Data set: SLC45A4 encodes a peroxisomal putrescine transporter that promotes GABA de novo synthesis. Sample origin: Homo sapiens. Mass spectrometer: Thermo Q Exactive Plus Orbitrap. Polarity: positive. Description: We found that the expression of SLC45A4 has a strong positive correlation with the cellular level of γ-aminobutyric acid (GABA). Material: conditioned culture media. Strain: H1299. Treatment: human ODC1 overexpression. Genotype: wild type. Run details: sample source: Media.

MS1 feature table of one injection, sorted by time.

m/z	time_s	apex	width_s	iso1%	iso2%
213.160	790	4.4e4	24	-	-
89.055	790	6.0e4	287	-	-
131.082	790	4.7e4	84	-	-
162.076	792	1.1e5	61	-	-
98.061	792	4.9e4	57	-	-
157.084	793	4.4e4	6	-	-
158.067	794	5.4e4	88	-	-
207.124	794	4.4e4	13	-	-
262.888	794	4.4e4	7	-	-
451.289	794	4.3e4	6	-	-
204.123	794	4.7e4	31	-	-
212.128	795	4.5e4	42	-	-
250.058	795	4.9e4	48	-	-
167.107	795	4.9e4	118	-	-
257.933	796	1.1e5	14	-	-
130.050	797	6.6e4	79	-	-
158.056	798	4.5e4	24	-	-
203.092	798	4.6e4	10	-	-
276.196	799	4.6e4	4	-	-
253.045	799	4.5e4	6	-	-
134.967	799	1.1e5	116	-	-
178.073	799	4.5e4	40	-	-
259.115	800	5.3e4	124	-	-
183.077	800	5.2e4	54	-	-
302.269	800	4.8e4	36	-	-
120.066	802	5.7e4	81	-	-
142.939	803	1.0e5	30	-	-
371.252	803	4.9e4	7	-	-
181.134	803	4.8e4	149	-	-
185.118	804	4.3e4	27	-	-
150.076	805	5.2e4	72	-	-
392.265	806	6.6e4	73	-	-
184.118	806	4.8e4	64	-	-
179.118	807	5.3e4	146	-	-
227.212	807	5.2e4	72	-	-
264.144	807	4.5e4	28	-	-
179.128	807	4.5e4	21	-	-
247.227	808	6.3e4	373	-	-
243.065	808	5.0e4	64	-	-
344.207	808	4.4e4	14	-	-
151.087	808	4.4e4	49	-	-
296.171	809	4.5e4	11	-	-
327.201	810	4.3e4	9	-	-
175.119	811	5.0e4	18	-	-
120.102	811	4.5e4	14	-	-
162.113	812	4.5e4	2	-	-
309.218	815	4.4e4	10	-	-
203.092	815	4.4e4	9	-	-
185.165	815	4.9e4	88	-	-
101.060	816	5.2e4	386	-	-
228.150	816	4.6e4	43	-	-
198.186	816	5.0e4	135	-	-
191.092	816	4.4e4	6	-	-
228.123	817	4.7e4	71	-	-
213.160	818	4.8e4	132	-	-
97.065	818	4.5e4	80	-	-
395.239	820	4.8e4	10	-	-
302.197	820	4.7e4	51	-	-
153.077	822	4.4e4	53	-	-
186.953	823	6.3e4	252	-	-
160.062	823	5.9e4	149	-	-
227.176	824	5.0e4	189	-	-
153.103	825	4.9e4	21	-	-
296.101	826	4.6e4	28	-	-
114.067	826	5.1e4	149	-	-
244.227	826	4.9e4	127	-	-
280.175	826	4.3e4	12	-	-
207.018	827	8.2e4	153	-	-
174.149	827	5.6e4	162	-	-
399.178	827	5.4e4	56	-	-
240.131	827	5.4e4	192	-	-
222.149	827	4.8e4	244	-	-
264.145	828	4.5e4	7	-	-
278.212	829	5.1e4	142	-	-
230.917	829	4.6e4	44	-	-
241.050	829	4.7e4	14	-	-
112.076	829	4.5e4	90	-	-
188.092	830	5.2e4	190	-	-
309.218	830	5.0e4	20	-	-
253.045	830	4.9e4	24	-	-
194.147	833	6.2e4	557	-	-
214.984	833	1.0e5	163	-	-
256.155	834	6.6e4	154	-	-
154.123	834	5.0e4	145	-	-
256.264	834	4.6e4	52	-	-
197.128	834	4.5e4	139	-	-
194.154	836	6.5e4	159	-	-
296.101	837	4.5e4	6	-	-
284.186	837	5.5e4	144	-	-
178.881	837	4.5e4	5	-	-
338.108	837	4.4e4	22	-	-
302.196	838	5.2e4	94	-	-
327.201	838	4.4e4	22	-	-
115.095	839	5.1e4	76	-	-
157.050	840	4.6e4	46	-	-
131.082	841	4.3e4	32	-	-
395.239	841	4.5e4	37	-	-
158.067	843	4.6e4	10	-	-
298.150	849	4.3e4	8	-	-
296.101	853	4.6e4	72	-	-
153.103	854	4.6e4	25	-	-
120.102	855	4.4e4	40	-	-
163.907	858	4.5e4	15	-	-
178.881	858	4.4e4	29	-	-
240.884	860	5.3e4	105	-	-
119.086	861	5.4e4	149	-	-
153.103	863	5.0e4	18	-	-
309.217	865	4.8e4	22	-	-
241.148	869	4.4e4	34	-	-
183.113	872	4.3e4	13	-	-
371.252	873	4.7e4	43	-	-
503.330	874	4.4e4	33	-	-
230.248	878	6.6e4	465	-	-
296.171	878	4.4e4	14	-	-
178.134	879	4.8e4	102	-	-
227.212	880	4.5e4	9	-	-
253.045	880	5.1e4	57	-	-
177.038	880	4.3e4	28	-	-
399.178	882	5.4e4	65	-	-
200.968	886	7.2e4	163	-	-
335.182	889	5.5e4	102	-	-
157.975	889	4.6e4	55	-	-
120.066	889	4.6e4	24	-	-
584.357	890	4.7e4	22	-	-
310.222	891	4.4e4	29	-	-
230.917	894	5.1e4	74	-	-
215.125	898	5.0e4	89	-	-
153.103	899	4.6e4	43	-	-
151.087	899	4.4e4	45	-	-
178.881	900	4.4e4	47	-	-
419.276	901	2.7e5	101	23	-
584.357	902	4.9e4	3	-	-
433.284	903	4.4e4	53	-	-
197.968	906	5.0e4	87	-	-
296.171	918	4.4e4	5	-	-
371.252	921	5.6e4	12	-	-
183.113	921	5.0e4	21	-	-
184.889	922	9.6e4	111	-	-
650.396	924	5.2e4	19	-	-
584.357	925	5.6e4	17	-	-
113.054	925	4.4e4	12	-	-
429.275	925	6.2e4	29	-	-
104.993	926	1.6e5	143	-	-
540.330	926	4.6e4	16	-	-
628.383	926	4.9e4	3	-	-
168.946	927	4.4e4	17	-	-
448.276	928	4.6e4	5	-	-
495.315	929	5.4e4	24	-	-
564.360	929	5.8e4	359	-	-
197.090	931	8.2e4	92	-	-
386.202	931	5.5e4	16	-	-
177.038	931	6.5e4	55	-	-
144.928	931	9.2e4	87	-	-
415.780	931	5.8e4	11	-	-
525.343	931	4.5e4	2	-	-
446.260	932	5.9e4	47	-	-
119.086	932	5.8e4	4	-	-
460.276	932	9.2e4	43	-	-
238.180	933	4.5e4	2	-	-
358.208	935	1.9e5	62	-	-
206.078	935	8.4e4	32	-	-
186.996	935	6.9e4	40	-	-
239.978	935	6.0e4	58	-	-
407.262	935	5.4e4	22	-	-
724.469	935	5.2e4	77	-	-
157.084	935	5.0e4	19	-	-
257.933	935	4.9e4	22	-	-
448.276	935	4.4e4	5	-	-
199.999	935	7.6e4	85	-	-
368.255	935	4.6e4	11	-	-
328.197	936	2.3e5	160	-	-
219.110	936	1.4e5	24	-	-
503.330	936	6.4e4	46	-	-
312.166	936	6.4e4	369	-	-
173.129	936	6.2e4	54	-	-
415.780	936	4.8e4	9	-	-
327.201	936	4.6e4	96	-	-
175.001	936	2.2e5	20	-	-
372.223	936	1.8e5	72	-	-
247.004	936	1.3e5	24	-	-
241.050	936	1.1e5	22	-	-
222.005	936	1.0e5	28	-	-
280.954	936	1.0e5	27	-	-
474.291	936	8.4e4	202	-	-
262.982	936	7.7e4	22	-	-
437.793	936	5.9e4	14	-	-
222.055	936	5.3e4	20	-	-
258.103	936	5.0e4	27	-	-
433.284	936	4.7e4	43	-	-
296.171	936	4.6e4	9	-	-
302.244	936	4.3e4	7	-	-
111.017	936	4.3e4	17	-	-
178.123	936	2.0e5	147	-	-
146.165	936	1.1e5	14	-	-
176.997	936	9.4e4	20	-	-
119.085	936	6.4e4	3	-	-
473.302	936	6.0e4	28	-	-
200.023	937	1.5e5	23	-	-
267.144	937	6.7e4	132	-	-
157.975	937	6.1e4	34	-	-
